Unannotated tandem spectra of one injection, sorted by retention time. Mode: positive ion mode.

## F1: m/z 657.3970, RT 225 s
over 20% at m/z 183.119,211.118,217.109,228.146,245.105,283.146,654.270,654.310,655.288.
5 to 20% at m/z 70.012,80.985,86.049,110.027,120.039,136.035,163.006,191.041,195.059,229.150,281.131,282.159,284.148,286.175,322.092,322.129,323.115,325.090,325.129,326.119,342.167,375.229,430.227,472.291,654.222,654.397,655.370.

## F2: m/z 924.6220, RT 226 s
over 20% at m/z 310.195,377.171,409.271,439.319,492.314,510.324,609.394,680.435,793.523,924.621.
5 to 20% at m/z 86.047,183.119,197.101,211.116,213.130,311.196,326.228,381.275,393.240,411.252,484.307,511.324,552.411,581.367,591.383,592.395,610.399,681.438,682.442,694.454,794.526,921.399,921.427,921.477,922.441,922.498.

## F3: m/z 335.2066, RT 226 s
over 20% at m/z 105.025,107.044,121.060,131.045,133.061,135.078,145.066,147.081,152.109,159.084,161.098,163.080,173.101,183.081,197.105,219.112,253.174,254.179,271.184,281.169,299.183,308.182.
5 to 20% at m/z 80.985,109.059,150.024,157.066,171.084,174.058,175.081,176.041,198.109,214.059,225.135,255.098,260.147,333.161.

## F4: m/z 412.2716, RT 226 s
over 20% at m/z 70.012,86.048,154.088,182.088,195.059,410.150,410.187,410.260.
5 to 20% at m/z 95.996,120.040,136.040,137.023,138.025,140.106,150.021,150.060,151.039,155.092,176.042,183.087,185.031,190.055,201.061,202.058,216.076,245.141,256.112,282.093,284.112,352.138,366.158,367.154,368.179,392.148,395.162,412.274.

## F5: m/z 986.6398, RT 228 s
over 20% at m/z 986.639.
up to 5% at m/z 86.048,136.038,152.071,163.004,180.071,188.098,228.146,229.129,245.089,245.168,258.092,293.167,329.192,338.191,364.244,392.241,442.283,443.290,475.275,493.299,494.305,555.373,556.378,572.303,574.364,592.373,663.409,668.466,873.549,983.398,983.455,983.531,984.416,984.549.

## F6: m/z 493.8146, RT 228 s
over 20% at m/z 86.048,110.019,120.041,128.104,132.064,136.039,137.021,157.099,180.072,190.061,195.060,205.106,233.104,235.121,245.165,250.084,251.117,293.170,417.193,451.197,474.186,474.220,475.197,476.172,491.220,492.220.
5 to 20% at m/z 80.984,152.073,197.100,211.116,380.126,473.197,475.283.

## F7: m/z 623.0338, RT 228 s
over 20% at m/z 477.983,540.002,558.014,623.031.
5 to 20% at m/z 86.049,195.059,211.083,331.940,351.947,393.959,395.958,413.971,415.964,455.979,475.989,541.007,620.245,620.280,620.361,621.267,621.320,621.359.
up to 5% at m/z 120.040,291.922,310.159,457.979,621.223.

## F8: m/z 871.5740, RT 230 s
over 20% at m/z 213.134,320.145,326.229,439.320,440.323,552.410.
5 to 20% at m/z 86.048,155.047,185.135,199.152,227.151,281.205,321.149,327.233,340.246,341.249,411.325,412.327,433.238,434.240,453.338,524.415,553.413,871.572.
up to 5% at m/z 394.295,454.345,525.415,868.428,868.480.

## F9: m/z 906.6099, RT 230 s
over 20% at m/z 150.056,197.099,211.117,291.151,310.196,390.228,393.240,409.271,491.280,492.312,493.317,572.346,590.353,591.384,661.393,662.417,774.483,904.459,906.611.
5 to 20% at m/z 163.006,169.102,263.157,282.162,282.198,292.183,311.200,381.278,394.246,410.275,466.300,473.273,563.386,592.394,663.431,775.505,903.469.

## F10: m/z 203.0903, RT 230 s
over 20% at m/z 121.035,135.054,145.040,146.024,159.057,160.041,160.065,161.050,174.059,203.090.
5 to 20% at m/z 95.004,98.930,106.021,118.023,122.043,130.027,132.042,133.039,136.035,144.044,146.059,147.031,147.053,156.051,158.025,161.072,173.054,174.082,175.056,175.090,176.075,185.078,187.058,188.063,189.050,201.076.

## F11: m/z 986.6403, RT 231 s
over 20% at m/z 986.639.
5 to 20% at m/z 163.005,442.283,555.373,983.509,984.471,984.554.
up to 5% at m/z 86.048,120.041,128.103,138.091,140.104,180.073,183.115,195.059,226.096,228.146,229.131,245.101,293.163,297.112,320.151,418.157,475.290,493.298,501.263,520.310,569.322,609.377,668.467,983.363,983.431,983.572,984.371.

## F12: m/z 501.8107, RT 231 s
over 20% at m/z 86.048,120.040,132.063,152.072,157.100,180.072,195.059,245.164,293.166,487.289,499.220,500.214.
5 to 20% at m/z 80.984,156.105,185.096,244.075,294.168,388.214,390.231,459.290,484.212,489.300.

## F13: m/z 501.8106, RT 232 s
over 20% at m/z 80.984,86.047,132.063,152.071,157.099,195.060,211.116,245.164,293.168,310.195,390.228,489.302,499.221,500.179.
5 to 20% at m/z 72.028,120.040,180.072,185.100,277.133,391.234,393.238.

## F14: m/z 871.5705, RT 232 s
over 20% at m/z 86.048,213.133,227.150,320.145,326.228,327.232,357.188,433.238,439.320,440.322,552.409.
5 to 20% at m/z 70.014,120.039,155.048,163.006,185.135,195.061,199.152,230.111,281.202,321.146,329.196,340.244,394.297,411.325,453.338,470.276,524.415,553.411,583.369,868.318,868.364,868.454,869.374,869.458,871.572.

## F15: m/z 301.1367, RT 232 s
over 20% at m/z 138.041,153.067,301.138.
5 to 20% at m/z 91.008,103.011,105.025,107.999,111.047,129.031,134.022,144.044,146.060,147.050,150.020,152.059,154.073,159.058,161.025,163.043,164.039,175.052,192.073,228.098,229.076,229.144,241.059,246.088,254.100,255.130,256.111,257.141,260.111,272.109,282.096,284.112,299.123.

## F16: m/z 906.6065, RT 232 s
over 20% at m/z 292.185,310.196,393.240,492.311,591.385,661.394,662.423,906.610.
5 to 20% at m/z 86.049,150.057,197.101,211.118,229.126,263.152,282.163,291.151,381.273,390.225,394.243,409.273,473.269,491.283,493.316,572.342,573.343,590.356,592.398,663.426,774.480,775.502,776.512,903.332,903.435,903.501,904.438,904.516.

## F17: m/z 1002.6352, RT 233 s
over 20% at m/z 1002.636.
5 to 20% at m/z 390.228,489.303,590.353,760.466.
up to 5% at m/z 86.048,152.071,211.119,293.167,310.196,388.214,391.228,392.243,393.241,487.287,490.310,492.317,493.305,572.344,573.348,588.342,591.360,663.411,671.413,672.415,689.429,690.424,761.470,873.552,874.561,999.476,999.545,1000.343,1000.460,1000.518,1000.629.

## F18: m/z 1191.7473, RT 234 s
over 20% at m/z 310.196,581.367,591.381,609.397,680.437,793.529,906.609,1191.749.
5 to 20% at m/z 163.005,183.120,211.119,229.132,381.276,385.228,393.243,409.269,410.272,411.250,484.305,492.313,510.326,511.326,512.298,583.341,592.394,597.396,610.403,681.441,694.454,783.470,794.529,907.618,1188.521,1188.606,1188.698,1189.560.

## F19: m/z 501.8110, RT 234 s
over 20% at m/z 80.984,86.048,120.040,132.063,137.024,152.072,168.069,195.059,239.115,245.164,279.113,392.203,489.302,499.193,499.238,500.193,500.231.
5 to 20% at m/z 149.071,157.099,169.070,180.069,244.077,293.171,310.198,311.193,346.199,361.131,390.229,484.206,488.164.

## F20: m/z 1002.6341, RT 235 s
over 20% at m/z 1002.634.
up to 5% at m/z 86.048,152.071,180.072,211.117,229.127,245.104,293.166,310.196,390.230,392.242,411.245,489.302,490.304,493.296,572.342,588.333,590.356,591.349,592.365,663.412,671.414,687.416,689.425,690.429,758.443,760.466,761.467,871.532,873.551,984.631,999.429,999.520,1000.398,1000.486,1000.605.

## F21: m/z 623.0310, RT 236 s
over 20% at m/z 477.984,540.004,558.014,623.032.
5 to 20% at m/z 86.049,195.058,331.937,351.945,393.960,413.965,415.963,455.981,475.985,541.007,621.259.
up to 5% at m/z 120.040,289.925,291.924,333.934,457.979,620.247,620.294.

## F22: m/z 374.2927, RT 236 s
over 20% at m/z 374.294.
5 to 20% at m/z 372.278.
up to 5% at m/z 80.982,93.024,95.999,120.039,135.080,147.080,149.097,151.043,188.040,188.077,193.024,195.061,199.062,200.040,202.055,214.100,216.077,225.069,244.077,255.192,257.097,257.203,258.128,266.096,272.071,283.078,286.121,298.088,302.100,306.099,354.118,355.141,372.134,372.172.

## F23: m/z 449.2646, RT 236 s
over 20% at m/z 447.188,449.267.
5 to 20% at m/z 80.984,86.048,95.003,120.040,136.039,137.022,146.024,162.056,163.005,166.054,188.042,195.061,203.068,221.106,230.061,241.070,254.092,257.062,259.087,266.163,280.112,294.094,294.132,309.099,309.136,324.112,389.142,402.163,403.177,430.168,432.167,446.217,447.149,447.225.

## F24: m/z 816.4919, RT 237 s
over 20% at m/z 136.038,338.194,473.270,501.266,502.270,572.307,573.309.
5 to 20% at m/z 86.048,137.041,157.100,185.098,235.084,245.163,249.138,310.196,339.196,348.178,474.273,574.312,685.395,686.397.
up to 5% at m/z 479.280,503.270.

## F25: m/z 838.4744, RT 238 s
over 20% at m/z 838.475.
5 to 20% at m/z 725.389.
up to 5% at m/z 86.048,120.040,136.038,327.177,338.193,421.274,427.711,473.269,501.263,502.269,572.307,573.309,612.301,679.384,707.375,708.373,726.391,727.402,835.416,835.565,836.323,836.408,836.504.

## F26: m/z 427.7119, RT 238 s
over 20% at m/z 86.048,195.058,348.163,348.665,371.169,371.671,425.164,425.204,426.184,427.711.
5 to 20% at m/z 147.009,267.093,286.093,298.092,301.120,302.147,306.100,307.115,316.100,349.175,362.162,370.675,372.169,376.139,377.186,380.171,380.675,383.150,404.705,405.213,411.181.

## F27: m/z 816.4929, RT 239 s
over 20% at m/z 136.038,338.193,473.271,501.266,502.270,572.306,573.311.
5 to 20% at m/z 86.048,137.041,157.101,185.098,235.084,245.163,310.197,339.195,348.179,474.273,479.281,574.311,685.394.
up to 5% at m/z 249.137,316.208,503.272,686.396.

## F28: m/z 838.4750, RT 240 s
over 20% at m/z 838.476.
5 to 20% at m/z 725.390.
up to 5% at m/z 86.048,120.040,136.039,183.118,184.077,195.058,229.131,239.155,245.164,246.091,327.178,338.197,421.276,427.714,428.209,440.264,501.260,502.272,504.273,566.293,612.301,613.299,679.384,726.391,727.402,835.307,835.414,835.519,835.569,836.249,836.320,836.433.

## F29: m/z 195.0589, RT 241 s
over 20% at m/z 110.028,138.029,195.059.
5 to 20% at m/z 83.011,123.003,139.032.

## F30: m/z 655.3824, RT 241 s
over 20% at m/z 183.119,211.118,228.146,281.131,428.210.
5 to 20% at m/z 70.013,184.123,229.150,282.133,400.212,429.214,525.267,652.368.
up to 5% at m/z 140.107,195.059,212.123,253.135,653.367.

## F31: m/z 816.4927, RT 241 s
over 20% at m/z 136.038,338.194,473.271,501.265,502.270,572.306,573.309.
5 to 20% at m/z 86.048,137.041,157.099,185.098,207.086,235.085,245.162,277.134,310.197,339.198,348.179,474.272,479.281,503.269,574.318,685.393.
up to 5% at m/z 249.137,686.398.

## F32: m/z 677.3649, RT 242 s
over 20% at m/z 677.366.
5 to 20% at m/z 494.268.
up to 5% at m/z 80.984,86.050,110.028,120.042,127.000,136.039,137.024,151.040,180.071,183.120,191.039,195.058,207.086,228.145,229.132,230.091,245.103,250.132,265.112,334.126,338.130,420.183,422.198,450.196,495.273,496.280,660.261,660.335,674.263,674.378,675.265,675.307,675.364,675.407.

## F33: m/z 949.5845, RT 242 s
over 20% at m/z 949.586.
5 to 20% at m/z 630.424.
up to 5% at m/z 86.049,114.088,196.107,211.119,261.141,263.154,264.158,291.152,309.201,310.206,320.144,338.192,394.294,422.290,517.337,518.333,520.306,521.295,522.299,535.380,602.428,603.436,631.425,784.501,802.514,803.519,946.449,946.482,946.538,947.347,947.433,947.501,947.568.

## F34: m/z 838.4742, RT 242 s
over 20% at m/z 838.476.
5 to 20% at m/z 521.291,725.385,835.408,836.417.
up to 5% at m/z 86.048,116.028,120.039,136.036,150.056,163.003,177.023,183.120,211.117,229.133,235.095,245.092,245.166,297.109,324.109,342.197,363.134,421.270,422.202,427.714,522.296,547.312,595.302,612.294,665.358,726.397,818.370,835.322,835.519,836.310,836.349.

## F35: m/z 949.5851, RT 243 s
over 20% at m/z 949.585.
5 to 20% at m/z 263.154,630.425.
up to 5% at m/z 86.048,163.007,195.062,227.082,264.158,291.153,309.200,310.198,320.148,338.195,422.295,437.271,516.347,517.333,518.340,520.316,521.290,522.299,538.318,602.428,619.377,629.433,631.430,637.391,708.440,784.498,802.511,803.522,946.379,946.482,947.424,947.502,947.553.

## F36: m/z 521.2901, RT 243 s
over 20% at m/z 295.109,408.203,409.203,521.291.
5 to 20% at m/z 195.059,296.115,362.196,410.208,518.210.
up to 5% at m/z 80.984,120.041,164.073,184.141,208.065,249.102,338.190,518.254,519.239,519.308.

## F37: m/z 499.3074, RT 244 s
over 20% at m/z 86.048,120.040,142.123,195.059,255.115,496.198,497.223.
5 to 20% at m/z 80.984,95.998,110.019,132.063,152.073,156.067,157.098,159.059,163.004,178.057,180.072,184.069,188.042,189.027,190.056,191.043,219.076,227.089,244.109,245.162,275.125,279.078,281.103,348.148,350.159,355.194,365.121,479.220,480.193.

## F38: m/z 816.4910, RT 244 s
over 20% at m/z 86.049,136.038,338.194,473.270,501.267,502.270,572.307,573.313.
5 to 20% at m/z 120.043,137.041,157.099,159.057,160.060,183.120,185.102,195.059,207.083,211.118,229.129,235.084,245.164,249.137,316.208,339.196,348.179,450.252,474.267,503.269,630.423,685.397,686.400,813.410,814.311,814.359,814.481,816.500.

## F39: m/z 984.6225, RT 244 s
over 20% at m/z 984.624.
5 to 20% at m/z 489.302,572.343.
up to 5% at m/z 86.048,120.039,128.103,152.069,180.071,195.060,211.117,228.144,229.132,245.090,263.122,293.168,390.229,393.243,442.283,487.281,492.320,521.290,555.388,570.324,573.345,649.391,671.412,672.420,742.461,743.452,856.551,980.613,981.476,981.590,982.365,982.493,982.574.

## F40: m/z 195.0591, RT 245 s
over 20% at m/z 110.029,138.029,195.059.
5 to 20% at m/z 123.003,139.032.
up to 5% at m/z 83.011.

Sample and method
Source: Paenibacillus peoriae
Acquired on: impact HD
Preparation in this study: Extraction with 50% methanol-water; UPLC with Kinetex 1.7 um C18 column (50x2.1 mm); Bruker Maxis Impact Q-TOF, ESI positive mode, MS/MS.
Extract: 50% methanol in water
Time: day 2
Material: ground coffee culture extract
Project: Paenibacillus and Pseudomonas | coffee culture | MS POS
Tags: Coffee, Microbial culture
Accession: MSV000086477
